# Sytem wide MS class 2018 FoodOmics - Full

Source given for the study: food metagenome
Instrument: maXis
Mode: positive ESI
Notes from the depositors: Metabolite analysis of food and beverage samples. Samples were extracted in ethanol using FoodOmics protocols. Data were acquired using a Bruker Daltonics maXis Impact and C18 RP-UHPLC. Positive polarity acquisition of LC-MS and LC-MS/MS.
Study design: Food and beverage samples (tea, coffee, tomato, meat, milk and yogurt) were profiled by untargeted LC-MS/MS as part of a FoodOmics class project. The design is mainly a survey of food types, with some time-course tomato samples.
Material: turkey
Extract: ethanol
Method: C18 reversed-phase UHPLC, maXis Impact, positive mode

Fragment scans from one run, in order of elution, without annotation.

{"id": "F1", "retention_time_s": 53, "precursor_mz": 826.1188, "mz": [132.102, 146.060, 157.136, 188.071, 189.074, 203.139, 204.144, 205.098, 227.079, 622.029, 623.033, 624.036], "intensity": [5.6, 2.1, 3.1, 26.1, 2.9, 32.0, 3.9, 13.4, 2.1, 100.0, 14.0, 2.4]}

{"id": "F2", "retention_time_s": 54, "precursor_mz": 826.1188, "mz": [132.102, 188.071, 189.074, 203.139, 205.098, 622.029, 623.031, 624.034], "intensity": [3.4, 31.0, 3.4, 18.0, 11.5, 100.0, 16.4, 2.0]}

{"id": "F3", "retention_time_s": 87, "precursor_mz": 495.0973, "mz": [181.016, 191.004, 203.024, 209.012, 227.024, 228.027, 245.034, 246.036, 249.029, 263.046, 343.049, 361.062, 362.063], "intensity": [5.5, 8.8, 4.0, 28.5, 34.5, 6.7, 95.1, 12.7, 3.4, 10.2, 19.6, 100.0, 27.2]}

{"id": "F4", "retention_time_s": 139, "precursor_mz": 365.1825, "mz": [70.066, 86.098, 91.055, 119.050, 120.079, 124.087, 125.091, 136.076, 183.149, 227.113, 228.116, 235.118, 253.128, 263.116, 264.100, 281.125, 338.145, 356.157], "intensity": [12.5, 7.6, 23.7, 23.0, 8.3, 92.4, 10.4, 100.0, 18.8, 62.9, 9.3, 12.3, 13.4, 7.5, 7.9, 14.5, 9.5, 11.5]}

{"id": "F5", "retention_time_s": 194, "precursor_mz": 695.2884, "mz": [120.081, 121.083, 187.071, 217.084, 219.150, 227.066, 229.120, 245.077, 246.079, 247.143, 346.140, 364.150, 374.136, 392.148, 393.146, 445.207, 491.216, 620.260], "intensity": [44.6, 8.6, 8.8, 10.7, 22.0, 24.6, 12.9, 100.0, 11.5, 8.4, 16.3, 10.5, 16.2, 79.9, 12.0, 11.8, 24.2, 11.5]}

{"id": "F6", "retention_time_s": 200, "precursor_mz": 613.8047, "mz": [86.097, 110.071, 185.094, 185.164, 186.170, 187.143, 190.082, 203.101, 213.160, 215.138, 229.117, 239.112, 270.120, 296.197, 314.208, 316.138, 371.169, 527.255], "intensity": [42.8, 13.2, 10.0, 100.0, 10.4, 13.2, 12.5, 13.1, 70.7, 13.5, 12.2, 16.4, 36.7, 30.2, 15.1, 14.3, 24.9, 14.2]}

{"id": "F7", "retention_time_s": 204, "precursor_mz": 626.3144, "mz": [86.097, 197.128, 199.146, 215.139, 216.145, 243.132, 448.708, 449.206, 456.989, 477.997, 478.994, 540.003, 541.007, 542.016, 559.017, 622.031, 623.032, 624.033], "intensity": [2.7, 3.6, 2.1, 14.8, 2.4, 3.8, 6.6, 2.8, 2.5, 2.8, 5.1, 4.6, 12.0, 2.9, 6.3, 7.7, 100.0, 38.9]}

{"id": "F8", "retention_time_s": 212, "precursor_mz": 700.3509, "mz": [215.138, 216.101, 243.137, 244.092, 245.096, 259.093, 356.106, 373.135, 374.139, 375.146, 458.229, 468.208, 469.194, 472.204, 486.219, 487.223, 585.290, 586.291], "intensity": [6.1, 12.1, 9.5, 60.0, 5.8, 5.5, 5.8, 100.0, 21.9, 5.0, 6.0, 6.4, 4.8, 5.4, 49.1, 21.9, 25.8, 8.8]}

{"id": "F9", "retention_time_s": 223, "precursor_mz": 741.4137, "mz": [195.076, 212.103, 227.105, 324.119, 326.172, 341.146, 342.150, 412.220, 423.188, 425.238, 440.214, 441.216, 511.289, 522.259, 539.282, 540.283, 652.370, 741.409], "intensity": [23.2, 82.8, 18.1, 28.4, 28.8, 100.0, 16.7, 15.1, 26.4, 13.6, 90.8, 23.6, 12.3, 15.2, 71.9, 19.7, 21.9, 18.3]}

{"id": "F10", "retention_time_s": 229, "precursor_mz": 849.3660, "mz": [201.124, 216.098, 226.082, 229.119, 244.093, 245.082, 263.143, 326.135, 343.162, 344.149, 358.161, 472.204, 587.231, 588.233, 672.322, 700.315, 701.318, 849.365], "intensity": [8.5, 28.1, 7.5, 13.9, 100.0, 15.5, 7.7, 8.0, 60.9, 24.5, 10.7, 22.5, 38.9, 11.9, 10.2, 25.4, 11.2, 22.7]}

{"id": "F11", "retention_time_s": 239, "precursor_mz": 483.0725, "mz": [246.992, 291.007, 304.039, 308.009, 309.016, 325.951, 326.954, 332.033, 343.962, 347.057, 348.062, 349.054, 364.997, 383.010, 384.012, 426.014, 465.063, 483.073], "intensity": [10.2, 23.5, 14.2, 9.1, 9.3, 88.0, 15.5, 32.0, 8.8, 83.3, 53.7, 16.9, 8.8, 38.5, 9.6, 17.4, 15.8, 100.0]}

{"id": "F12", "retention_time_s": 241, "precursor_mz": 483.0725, "mz": [246.993, 291.007, 304.039, 308.009, 309.016, 323.955, 325.952, 326.955, 332.033, 347.057, 348.062, 349.050, 350.047, 364.998, 383.008, 426.014, 465.062, 483.072], "intensity": [16.9, 28.1, 14.8, 10.3, 9.6, 8.8, 100.0, 21.4, 33.8, 87.1, 55.4, 20.8, 10.6, 10.6, 37.2, 18.6, 14.7, 79.1]}

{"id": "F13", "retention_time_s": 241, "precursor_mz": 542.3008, "mz": [129.104, 130.084, 147.114, 156.048, 157.052, 184.043, 185.044, 186.040, 215.141, 243.133, 255.116, 260.197, 283.112, 284.114, 396.197, 483.072, 505.056, 542.301], "intensity": [2.8, 3.6, 7.6, 48.4, 4.6, 100.0, 8.1, 3.4, 4.0, 7.9, 20.2, 20.1, 56.7, 6.8, 4.4, 5.0, 9.7, 62.0]}

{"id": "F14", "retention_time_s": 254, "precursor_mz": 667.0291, "mz": [86.097, 183.149, 185.165, 211.145, 213.160, 227.101, 310.214, 340.187, 411.262, 439.255, 440.257, 448.708, 449.211, 512.286, 596.310, 596.652, 637.222, 665.348], "intensity": [45.9, 100.0, 66.2, 93.8, 29.9, 45.4, 45.3, 35.9, 19.8, 73.9, 27.1, 57.3, 29.6, 21.4, 23.1, 22.9, 33.4, 62.2]}

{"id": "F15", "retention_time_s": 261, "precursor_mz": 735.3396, "mz": [187.144, 199.091, 215.139, 227.086, 328.131, 356.128, 413.151, 429.180, 439.167, 440.167, 457.177, 458.178, 552.252, 553.254, 570.259, 571.259, 606.315, 735.334], "intensity": [9.8, 33.2, 9.8, 17.8, 15.7, 42.5, 14.4, 10.9, 43.6, 15.6, 100.0, 24.9, 21.6, 12.0, 26.1, 9.2, 9.1, 50.3]}

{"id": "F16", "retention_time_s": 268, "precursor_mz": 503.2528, "mz": [86.098, 132.102, 172.078, 197.128, 215.121, 216.124, 217.119, 243.132], "intensity": [6.4, 16.7, 13.9, 12.4, 100.0, 10.0, 6.1, 38.5]}

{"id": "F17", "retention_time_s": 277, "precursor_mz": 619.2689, "mz": [130.064, 159.092, 256.145, 284.141, 319.111, 331.952, 336.136, 351.962, 353.956, 393.971, 413.976, 415.973, 455.989, 475.992, 477.988, 540.006, 541.008, 558.015], "intensity": [5.8, 11.5, 9.4, 9.9, 6.1, 11.3, 6.1, 9.1, 6.6, 23.7, 11.3, 12.2, 16.9, 22.5, 40.2, 100.0, 10.6, 37.7]}

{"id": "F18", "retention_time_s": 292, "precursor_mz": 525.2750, "mz": [84.046, 86.097, 156.048, 157.052, 158.040, 184.042, 185.047, 186.037, 235.115, 269.131, 270.137, 297.128, 298.128, 299.124, 382.215, 410.215], "intensity": [2.3, 4.8, 36.3, 3.5, 2.2, 100.0, 14.3, 6.1, 2.4, 16.7, 2.7, 34.1, 8.6, 3.4, 6.3, 3.6]}

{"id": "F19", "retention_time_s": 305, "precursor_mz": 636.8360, "mz": [84.082, 86.098, 129.102, 136.075, 137.077, 183.115, 197.164, 201.123, 202.126, 229.119, 251.107, 260.142, 342.205, 370.174, 383.169, 482.232, 513.281, 611.281], "intensity": [11.7, 77.1, 100.0, 92.5, 7.4, 12.6, 8.5, 66.4, 9.8, 46.8, 9.4, 20.9, 8.3, 7.8, 8.4, 8.6, 10.4, 13.7]}

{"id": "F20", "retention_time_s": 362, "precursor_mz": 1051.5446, "mz": [136.076, 217.139, 245.134, 300.138, 491.259, 578.293, 633.308, 649.329, 650.333, 722.839, 808.394, 812.393, 813.398, 925.473, 982.475, 983.470, 1012.514, 1013.511], "intensity": [53.0, 38.6, 30.1, 29.4, 68.9, 71.6, 29.7, 89.1, 48.2, 31.4, 29.0, 100.0, 38.8, 53.3, 70.7, 43.8, 74.5, 48.7]}

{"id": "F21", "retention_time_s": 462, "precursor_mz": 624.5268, "mz": [323.256, 324.260, 393.973, 455.988, 475.993, 477.989, 540.007, 558.019, 622.029], "intensity": [11.8, 2.7, 3.7, 2.5, 3.0, 5.1, 12.2, 4.7, 100.0]}

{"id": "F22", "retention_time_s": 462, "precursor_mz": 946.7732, "mz": [323.256, 345.240, 346.239, 644.007], "intensity": [10.8, 100.0, 16.2, 4.8]}

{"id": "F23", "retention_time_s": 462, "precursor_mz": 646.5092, "mz": [343.219, 345.238, 346.240], "intensity": [5.1, 100.0, 16.2]}

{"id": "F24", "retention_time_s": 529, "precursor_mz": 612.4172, "mz": [351.228, 612.413], "intensity": [3.0, 100.0]}

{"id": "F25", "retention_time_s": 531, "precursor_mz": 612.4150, "mz": [135.049, 301.213, 612.416], "intensity": [2.6, 8.9, 100.0]}

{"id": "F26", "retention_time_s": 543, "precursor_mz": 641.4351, "mz": [641.437], "intensity": [100.0]}

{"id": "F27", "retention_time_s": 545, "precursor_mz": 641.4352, "mz": [641.437], "intensity": [100.0]}

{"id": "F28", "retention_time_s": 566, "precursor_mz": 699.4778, "mz": [218.926, 699.476], "intensity": [3.5, 100.0]}

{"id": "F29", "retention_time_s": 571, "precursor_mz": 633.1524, "mz": [223.064, 225.048, 300.062, 301.062, 329.247, 357.071, 493.423, 633.153], "intensity": [3.0, 4.4, 3.9, 4.1, 11.8, 10.2, 3.9, 100.0]}

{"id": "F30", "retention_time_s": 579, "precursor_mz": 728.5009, "mz": [728.503], "intensity": [100.0]}

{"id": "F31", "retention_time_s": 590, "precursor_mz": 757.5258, "mz": [90.976, 184.074, 226.951, 757.521], "intensity": [5.3, 10.5, 8.4, 100.0]}

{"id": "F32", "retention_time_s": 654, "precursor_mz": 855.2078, "mz": [216.919, 226.952, 301.062, 355.074, 357.069, 372.099, 851.712, 853.576, 855.208], "intensity": [2.8, 7.6, 3.1, 5.1, 6.6, 2.9, 2.8, 3.0, 100.0]}

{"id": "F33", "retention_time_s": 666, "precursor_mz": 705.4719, "mz": [158.966, 200.954, 216.920, 226.952, 637.481, 638.484, 639.492], "intensity": [6.2, 11.5, 5.2, 4.2, 100.0, 35.5, 6.0]}

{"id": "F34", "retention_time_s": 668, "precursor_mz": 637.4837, "mz": [226.956, 637.483], "intensity": [6.1, 100.0]}

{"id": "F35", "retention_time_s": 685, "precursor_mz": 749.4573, "mz": [158.962, 226.952, 613.482, 614.486, 615.486], "intensity": [4.2, 3.6, 100.0, 49.3, 11.8]}

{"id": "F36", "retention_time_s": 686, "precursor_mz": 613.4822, "mz": [90.980, 216.923, 283.270, 613.479], "intensity": [7.3, 5.5, 7.0, 100.0]}

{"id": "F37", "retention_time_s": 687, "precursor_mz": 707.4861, "mz": [325.213, 639.498, 640.501, 641.505], "intensity": [2.4, 100.0, 49.5, 10.0]}

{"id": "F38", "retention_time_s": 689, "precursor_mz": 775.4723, "mz": [639.497, 640.503, 641.505], "intensity": [100.0, 46.1, 10.8]}

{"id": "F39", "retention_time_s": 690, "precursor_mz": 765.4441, "mz": [613.481, 639.497, 639.576, 640.503, 641.504, 763.510], "intensity": [5.6, 100.0, 4.8, 42.2, 12.3, 3.8]}

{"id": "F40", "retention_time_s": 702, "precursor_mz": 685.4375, "mz": [685.437], "intensity": [100.0]}

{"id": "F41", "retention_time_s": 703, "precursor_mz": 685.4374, "mz": [685.437], "intensity": [100.0]}

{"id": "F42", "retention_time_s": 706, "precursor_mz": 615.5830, "mz": [615.582], "intensity": [100.0]}

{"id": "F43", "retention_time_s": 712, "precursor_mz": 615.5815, "mz": [613.543, 615.581], "intensity": [0.6, 100.0]}

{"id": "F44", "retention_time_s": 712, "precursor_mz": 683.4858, "mz": [90.978, 615.497, 616.500, 617.502], "intensity": [3.0, 100.0, 38.8, 7.6]}

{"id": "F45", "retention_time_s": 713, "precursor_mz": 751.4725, "mz": [158.962, 615.496, 616.499, 617.504], "intensity": [2.4, 100.0, 41.8, 10.2]}

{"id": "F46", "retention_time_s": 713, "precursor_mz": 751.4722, "mz": [158.966, 615.498, 616.499, 617.505], "intensity": [2.3, 100.0, 44.5, 10.4]}

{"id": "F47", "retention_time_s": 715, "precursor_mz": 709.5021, "mz": [327.234, 641.513, 642.518, 643.519, 705.790, 706.470], "intensity": [3.3, 100.0, 43.9, 11.4, 2.7, 2.3]}

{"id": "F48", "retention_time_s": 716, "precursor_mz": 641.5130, "mz": [283.267, 641.512], "intensity": [4.8, 100.0]}

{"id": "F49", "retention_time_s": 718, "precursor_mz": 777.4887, "mz": [90.978, 641.511, 642.517, 643.518, 644.523], "intensity": [3.2, 100.0, 51.3, 10.6, 2.3]}

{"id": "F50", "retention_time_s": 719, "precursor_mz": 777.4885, "mz": [90.978, 641.513, 642.517, 643.521, 644.530], "intensity": [2.4, 100.0, 50.2, 11.4, 2.3]}

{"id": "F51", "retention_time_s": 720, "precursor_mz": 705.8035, "mz": [641.512, 642.515, 705.799], "intensity": [100.0, 22.6, 26.9]}

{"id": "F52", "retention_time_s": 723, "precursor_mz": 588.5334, "mz": [558.015, 588.533], "intensity": [3.7, 100.0]}

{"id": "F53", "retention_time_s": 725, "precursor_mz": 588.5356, "mz": [587.549, 588.534], "intensity": [32.8, 100.0]}

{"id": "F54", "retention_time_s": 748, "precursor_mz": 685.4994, "mz": [90.977, 617.512, 618.516, 619.523], "intensity": [4.5, 100.0, 40.4, 8.9]}

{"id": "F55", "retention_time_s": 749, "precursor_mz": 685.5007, "mz": [90.976, 617.513, 618.517, 619.523], "intensity": [4.4, 100.0, 45.1, 5.3]}

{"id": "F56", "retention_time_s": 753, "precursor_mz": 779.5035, "mz": [643.529, 644.532, 645.535], "intensity": [100.0, 55.3, 11.2]}

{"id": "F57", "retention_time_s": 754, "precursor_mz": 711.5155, "mz": [90.978, 643.527, 644.532, 645.536], "intensity": [3.4, 100.0, 45.2, 12.2]}

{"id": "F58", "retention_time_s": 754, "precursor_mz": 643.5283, "mz": [641.339, 643.528], "intensity": [3.5, 100.0]}

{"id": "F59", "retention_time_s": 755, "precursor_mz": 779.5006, "mz": [90.977, 643.527, 644.532, 645.532], "intensity": [3.7, 100.0, 33.7, 10.7]}

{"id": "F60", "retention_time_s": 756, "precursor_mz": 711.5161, "mz": [643.528, 644.531, 645.535], "intensity": [100.0, 48.1, 10.2]}

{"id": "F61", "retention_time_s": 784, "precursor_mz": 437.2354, "mz": [184.887, 435.225, 437.236], "intensity": [6.2, 5.9, 100.0]}
